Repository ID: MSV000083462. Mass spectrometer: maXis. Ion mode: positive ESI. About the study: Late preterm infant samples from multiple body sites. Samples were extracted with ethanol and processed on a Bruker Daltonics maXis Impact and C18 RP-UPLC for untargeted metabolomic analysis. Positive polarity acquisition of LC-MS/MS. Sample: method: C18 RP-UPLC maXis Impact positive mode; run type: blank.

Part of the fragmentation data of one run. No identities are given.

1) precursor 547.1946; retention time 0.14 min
very strong (>50%):
337.106
strong (15-50%):
338.109
medium (4-15%):
233.080
weak (<4%):
234.084,339.114

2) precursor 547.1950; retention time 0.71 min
very strong (>50%):
337.106
strong (15-50%):
338.110
medium (4-15%):
233.079
weak (<4%):
234.083,339.111

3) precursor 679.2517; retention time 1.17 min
very strong (>50%):
337.106,365.138
strong (15-50%):
366.141
medium (4-15%):
338.108
weak (<4%):
243.102,339.114,367.143,373.081,391.091,485.075

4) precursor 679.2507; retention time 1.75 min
very strong (>50%):
365.137
strong (15-50%):
337.106,366.141
medium (4-15%):
338.109
weak (<4%):
337.049,339.108,367.143,391.085

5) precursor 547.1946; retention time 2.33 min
very strong (>50%):
337.105
strong (15-50%):
233.080,338.109
weak (<4%):
234.082,339.113

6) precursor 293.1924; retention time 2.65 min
very strong (>50%):
102.090,145.049,202.108
strong (15-50%):
123.116,215.024
medium (4-15%):
81.069,84.079,128.108,203.112,228.125

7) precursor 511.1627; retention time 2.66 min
very strong (>50%):
233.079,301.074
medium (4-15%):
234.082,302.078
weak (<4%):
226.027,235.082,279.092,303.075,353.063,371.066

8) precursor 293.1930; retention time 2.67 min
very strong (>50%):
102.090,145.049,202.108
strong (15-50%):
81.068,84.080,123.116
medium (4-15%):
99.043,124.119,203.108,215.022

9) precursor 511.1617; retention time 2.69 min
very strong (>50%):
233.079,301.074
medium (4-15%):
234.084,302.076
weak (<4%):
149.060,285.067,301.030,303.072,323.056,371.071

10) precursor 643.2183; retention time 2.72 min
very strong (>50%):
149.060,365.137
strong (15-50%):
366.138
medium (4-15%):
150.065,301.072,315.124,334.096,337.107,367.142,602.023

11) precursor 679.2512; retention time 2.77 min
very strong (>50%):
337.105,365.137
strong (15-50%):
366.142
medium (4-15%):
338.109
weak (<4%):
243.099,339.109,367.143,391.088

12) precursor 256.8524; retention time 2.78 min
very strong (>50%):
102.090,123.116,202.109
strong (15-50%):
81.068,84.080,145.050
medium (4-15%):
99.044,101.022,105.031,128.108

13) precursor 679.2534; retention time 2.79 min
very strong (>50%):
365.137
strong (15-50%):
337.105,366.141
medium (4-15%):
338.109
weak (<4%):
367.145,391.091,485.072

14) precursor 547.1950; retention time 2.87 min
very strong (>50%):
337.106
strong (15-50%):
338.109
medium (4-15%):
233.079
weak (<4%):
105.032,149.059,234.080,339.116

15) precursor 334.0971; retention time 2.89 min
very strong (>50%):
149.060
strong (15-50%):
105.033
medium (4-15%):
150.064
weak (<4%):
106.036,151.064,197.011,215.024

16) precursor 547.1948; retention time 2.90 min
very strong (>50%):
337.106
strong (15-50%):
338.109
medium (4-15%):
233.080
weak (<4%):
234.083,339.112

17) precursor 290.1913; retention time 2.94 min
very strong (>50%):
102.090,145.049,202.107
strong (15-50%):
81.069,84.079,123.117,128.107
medium (4-15%):
99.042,105.033,203.111

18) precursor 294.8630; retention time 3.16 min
very strong (>50%):
102.090,123.116,145.050,202.108,215.023,216.123
strong (15-50%):
81.069,105.033,159.066,197.014

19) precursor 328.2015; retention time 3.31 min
very strong (>50%):
149.060
strong (15-50%):
105.032,145.049,202.107
medium (4-15%):
99.043,102.090,123.116,143.096,159.065,216.127

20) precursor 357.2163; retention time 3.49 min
very strong (>50%):
105.032,163.076,202.108,216.124
strong (15-50%):
99.043,115.039,123.116,143.094,145.049,159.066

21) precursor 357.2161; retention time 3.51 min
very strong (>50%):
105.033,143.095,159.066,163.075,202.108,216.124
strong (15-50%):
99.043,115.038,123.117,145.049

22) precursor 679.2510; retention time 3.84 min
very strong (>50%):
337.105,365.136
strong (15-50%):
366.141
medium (4-15%):
338.108
weak (<4%):
367.141,391.088

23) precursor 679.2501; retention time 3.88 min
very strong (>50%):
365.137
strong (15-50%):
337.105,366.141
medium (4-15%):
333.063,338.108,367.143
weak (<4%):
334.068,335.059,339.109,385.049

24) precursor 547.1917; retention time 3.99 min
very strong (>50%):
337.105
strong (15-50%):
338.109
medium (4-15%):
233.079
weak (<4%):
234.081,285.064,337.031,339.111

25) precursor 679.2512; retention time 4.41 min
very strong (>50%):
337.106,365.137
strong (15-50%):
366.141
medium (4-15%):
338.109
weak (<4%):
243.101,339.110,367.144,391.082

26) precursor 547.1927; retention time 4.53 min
very strong (>50%):
337.105
strong (15-50%):
338.109
medium (4-15%):
233.079
weak (<4%):
234.085,339.108

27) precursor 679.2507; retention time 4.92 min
very strong (>50%):
365.137
strong (15-50%):
337.105,366.141
medium (4-15%):
338.108
weak (<4%):
243.100,365.045,367.141,391.086

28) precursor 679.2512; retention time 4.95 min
very strong (>50%):
337.105,365.137
strong (15-50%):
366.140
medium (4-15%):
338.109
weak (<4%):
339.114,367.143,391.089

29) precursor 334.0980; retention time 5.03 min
very strong (>50%):
149.060
strong (15-50%):
105.033
medium (4-15%):
150.063,215.023
weak (<4%):
106.035,149.020,160.993,179.003,197.012,285.067

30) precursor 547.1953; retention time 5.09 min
very strong (>50%):
337.106
strong (15-50%):
338.110
medium (4-15%):
233.079
weak (<4%):
234.085,339.112

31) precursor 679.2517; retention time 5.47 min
very strong (>50%):
337.105,365.137
strong (15-50%):
366.141
medium (4-15%):
338.109
weak (<4%):
243.099,337.044,339.110,367.143,391.081

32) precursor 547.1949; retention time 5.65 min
very strong (>50%):
337.105
strong (15-50%):
233.078,338.108
weak (<4%):
105.031,149.060,215.022,285.063,339.110,407.059

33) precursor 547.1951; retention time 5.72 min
very strong (>50%):
337.105
strong (15-50%):
338.109
medium (4-15%):
233.078,339.113
weak (<4%):
149.057,197.012,234.081,337.028,391.090,407.057

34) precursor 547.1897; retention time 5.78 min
very strong (>50%):
337.106
strong (15-50%):
233.079,338.107
weak (<4%):
105.032,197.010,234.082,285.064,337.045,339.111,407.061

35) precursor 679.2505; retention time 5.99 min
very strong (>50%):
365.137
strong (15-50%):
337.106,366.139
medium (4-15%):
338.110
weak (<4%):
339.110,367.144,391.084

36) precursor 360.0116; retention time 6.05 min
very strong (>50%):
105.032,163.075
medium (4-15%):
106.038,149.060,164.080,215.024,285.066

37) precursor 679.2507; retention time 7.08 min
very strong (>50%):
337.106,365.137
strong (15-50%):
366.140
medium (4-15%):
338.110
weak (<4%):
365.056,367.143

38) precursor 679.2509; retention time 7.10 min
very strong (>50%):
337.105,365.137
strong (15-50%):
366.141
medium (4-15%):
338.109
weak (<4%):
243.101,367.145

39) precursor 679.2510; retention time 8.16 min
very strong (>50%):
365.137
strong (15-50%):
337.105,366.140
medium (4-15%):
338.107
weak (<4%):
367.143

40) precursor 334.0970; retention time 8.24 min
very strong (>50%):
149.060
strong (15-50%):
105.032,150.064
medium (4-15%):
197.011,215.021
weak (<4%):
106.035

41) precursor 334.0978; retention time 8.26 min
very strong (>50%):
149.060
strong (15-50%):
105.033,150.062
medium (4-15%):
215.023

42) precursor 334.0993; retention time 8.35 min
very strong (>50%):
149.060
strong (15-50%):
105.033
medium (4-15%):
150.061,215.024

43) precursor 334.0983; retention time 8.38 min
very strong (>50%):
149.060
strong (15-50%):
105.032
medium (4-15%):
150.062,197.013
weak (<4%):
95.048,106.034,151.066,215.020

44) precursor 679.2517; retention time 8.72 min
very strong (>50%):
337.106,365.137
strong (15-50%):
366.141
medium (4-15%):
338.108
weak (<4%):
367.144

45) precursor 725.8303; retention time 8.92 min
very strong (>50%):
725.836
medium (4-15%):
157.103,175.133,331.214,337.100,389.252,447.289,467.309,525.858,679.461

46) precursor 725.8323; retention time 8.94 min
very strong (>50%):
725.833
medium (4-15%):
99.080,117.090,157.105,337.105,380.244,409.264,448.293,496.339,679.469

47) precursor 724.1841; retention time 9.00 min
very strong (>50%):
115.076,157.101,175.132,337.106,438.281,467.815,496.336,496.827,525.348,554.380

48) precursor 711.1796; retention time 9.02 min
very strong (>50%):
365.138,366.140
strong (15-50%):
117.090,166.127,337.107
medium (4-15%):
108.084,137.105,157.123,175.133,367.148

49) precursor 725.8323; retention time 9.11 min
very strong (>50%):
725.832
medium (4-15%):
337.105,389.251,409.773,438.792,447.297,467.309,496.331,525.350,679.455

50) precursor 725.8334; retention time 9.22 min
very strong (>50%):
725.833
medium (4-15%):
175.133,389.251,438.290,467.310,496.330
weak (<4%):
380.243,409.270,447.294,679.466

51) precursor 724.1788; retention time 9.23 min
very strong (>50%):
117.090,175.132,337.105,380.244,447.294,467.306,505.334,525.348,583.392,679.453

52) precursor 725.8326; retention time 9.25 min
very strong (>50%):
725.833
medium (4-15%):
117.089,337.106,389.251,409.268,438.292,467.309,496.336,505.331,563.377

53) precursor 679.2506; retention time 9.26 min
very strong (>50%):
337.106,365.137
strong (15-50%):
366.141
medium (4-15%):
338.111
weak (<4%):
243.101,339.110,367.143

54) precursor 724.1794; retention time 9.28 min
very strong (>50%):
117.091,175.134,337.105,409.266,438.289,447.292,496.329,525.348,621.416,679.458

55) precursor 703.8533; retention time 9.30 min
very strong (>50%):
365.137
strong (15-50%):
117.091,184.074,366.140
medium (4-15%):
99.080,115.074,157.123,175.134,337.108,563.510

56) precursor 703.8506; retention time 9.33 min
very strong (>50%):
365.137
strong (15-50%):
117.090,184.075,366.140
medium (4-15%):
87.041,108.085,115.075,157.123,175.135,337.106

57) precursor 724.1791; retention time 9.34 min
very strong (>50%):
117.090,409.270,438.287,447.293,496.329,563.377,679.459
strong (15-50%):
337.104,380.250,389.256

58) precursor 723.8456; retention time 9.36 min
very strong (>50%):
175.131,380.250,409.268,447.294,467.305,496.332,505.336,563.378,621.419,679.464

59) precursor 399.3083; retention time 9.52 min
very strong (>50%):
399.310
medium (4-15%):
105.032,115.962,133.976,149.986,163.077,397.295

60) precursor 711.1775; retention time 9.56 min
very strong (>50%):
365.137,366.141
strong (15-50%):
87.044,108.085,115.075,117.091,157.122,166.128,175.133,337.106

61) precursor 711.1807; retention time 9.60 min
very strong (>50%):
365.137,366.139
strong (15-50%):
108.085,115.075,117.091,157.122,175.133,233.175,337.106,679.460

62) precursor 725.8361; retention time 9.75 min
very strong (>50%):
725.834
strong (15-50%):
117.089
medium (4-15%):
99.079,157.125,175.134,409.272,438.787,447.292,467.312,505.336

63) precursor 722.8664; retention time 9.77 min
very strong (>50%):
117.090,175.133,233.177,389.250
strong (15-50%):
157.123,337.107,342.221,409.261,467.812,621.425

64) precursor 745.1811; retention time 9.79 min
very strong (>50%):
745.182
medium (4-15%):
184.073,337.109,380.244,438.287,467.307,467.817,496.330,505.336,737.503

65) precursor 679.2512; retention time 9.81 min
very strong (>50%):
365.137
strong (15-50%):
337.105,366.139
medium (4-15%):
338.110
weak (<4%):
339.110,367.144

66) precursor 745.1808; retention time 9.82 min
very strong (>50%):
745.182
medium (4-15%):
184.074,337.104,389.250,438.288,447.292,467.311,496.327,679.458,737.502

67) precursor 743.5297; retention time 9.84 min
very strong (>50%):
117.091,184.074,389.252,409.273,438.292,467.310,496.331,505.337,621.414,679.461

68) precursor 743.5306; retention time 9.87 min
very strong (>50%):
117.091,175.134,184.075,438.287,447.290,467.314,467.812,525.350,563.372,737.500

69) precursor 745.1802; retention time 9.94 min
very strong (>50%):
745.181
medium (4-15%):
99.081,117.090,409.267,447.296,467.311,496.834,525.354,679.463,737.502

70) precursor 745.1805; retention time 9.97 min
very strong (>50%):
745.180
medium (4-15%):
175.132,409.269,438.291,447.294,467.313,496.332,621.416,679.458,737.500

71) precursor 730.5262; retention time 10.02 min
very strong (>50%):
108.086,117.090
strong (15-50%):
87.043,115.074,157.123,175.133,233.176,447.291,505.333,621.419

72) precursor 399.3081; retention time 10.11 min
very strong (>50%):
399.309
medium (4-15%):
115.964
weak (<4%):
105.033,116.973,163.078

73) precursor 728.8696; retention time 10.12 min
very strong (>50%):
108.086,117.090,175.133
strong (15-50%):
99.079,115.075,137.106,157.122,233.174,447.296,563.370

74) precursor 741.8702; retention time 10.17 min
very strong (>50%):
117.091,175.135,438.287,447.295,467.309,496.328,525.354,525.857,563.374,583.395

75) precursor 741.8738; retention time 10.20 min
very strong (>50%):
117.090,380.248,409.269,438.291,438.791,467.307,496.332,505.335,679.461,737.507

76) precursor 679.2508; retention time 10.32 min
very strong (>50%):
337.106,365.136
strong (15-50%):
366.139
medium (4-15%):
338.109
weak (<4%):
243.099,339.112,365.043,367.143

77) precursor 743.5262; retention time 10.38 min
very strong (>50%):
117.091,175.133,233.174,409.270,438.289,447.297,467.313,496.329,525.350,679.458

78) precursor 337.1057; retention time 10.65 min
very strong (>50%):
337.106
medium (4-15%):
335.187
weak (<4%):
105.042

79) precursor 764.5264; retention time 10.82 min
very strong (>50%):
764.529
strong (15-50%):
438.290
medium (4-15%):
117.089,409.768,447.291,467.312,496.327,525.351,679.462,737.501

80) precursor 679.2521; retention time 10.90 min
very strong (>50%):
365.137
strong (15-50%):
337.105,366.142
medium (4-15%):
338.108
weak (<4%):
337.041,339.119,365.075,367.139

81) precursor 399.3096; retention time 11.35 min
very strong (>50%):
399.310
strong (15-50%):
115.963
medium (4-15%):
116.969,117.958,133.973,352.682,397.297
weak (<4%):
353.181

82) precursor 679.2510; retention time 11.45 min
very strong (>50%):
337.105,365.137
strong (15-50%):
366.142
medium (4-15%):
338.111
weak (<4%):
339.106,367.143

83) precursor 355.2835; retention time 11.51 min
very strong (>50%):
355.282
medium (4-15%):
353.199

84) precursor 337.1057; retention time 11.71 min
very strong (>50%):
337.105
medium (4-15%):
335.182

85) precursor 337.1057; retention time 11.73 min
very strong (>50%):
337.105
medium (4-15%):
133.973,335.186

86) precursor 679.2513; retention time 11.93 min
very strong (>50%):
337.106,365.137
strong (15-50%):
366.138
medium (4-15%):
338.109
weak (<4%):
133.974,243.099,339.106,367.139

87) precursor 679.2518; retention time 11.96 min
very strong (>50%):
365.137
strong (15-50%):
337.107,366.141
medium (4-15%):
338.111
weak (<4%):
243.105,339.113,367.142

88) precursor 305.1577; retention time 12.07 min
very strong (>50%):
305.158
medium (4-15%):
251.915,254.899,303.150

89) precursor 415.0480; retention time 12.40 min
very strong (>50%):
149.060
strong (15-50%):
105.032,239.001,283.028
medium (4-15%):
150.062,150.985,168.995,195.010,212.984,265.017

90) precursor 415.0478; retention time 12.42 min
very strong (>50%):
149.060
strong (15-50%):
105.033,239.000,283.027
medium (4-15%):
150.063,150.983,195.011,212.987,230.994,257.013

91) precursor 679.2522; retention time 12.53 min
very strong (>50%):
365.138
strong (15-50%):
337.106,366.141
medium (4-15%):
338.108
weak (<4%):
339.111,367.144,391.090
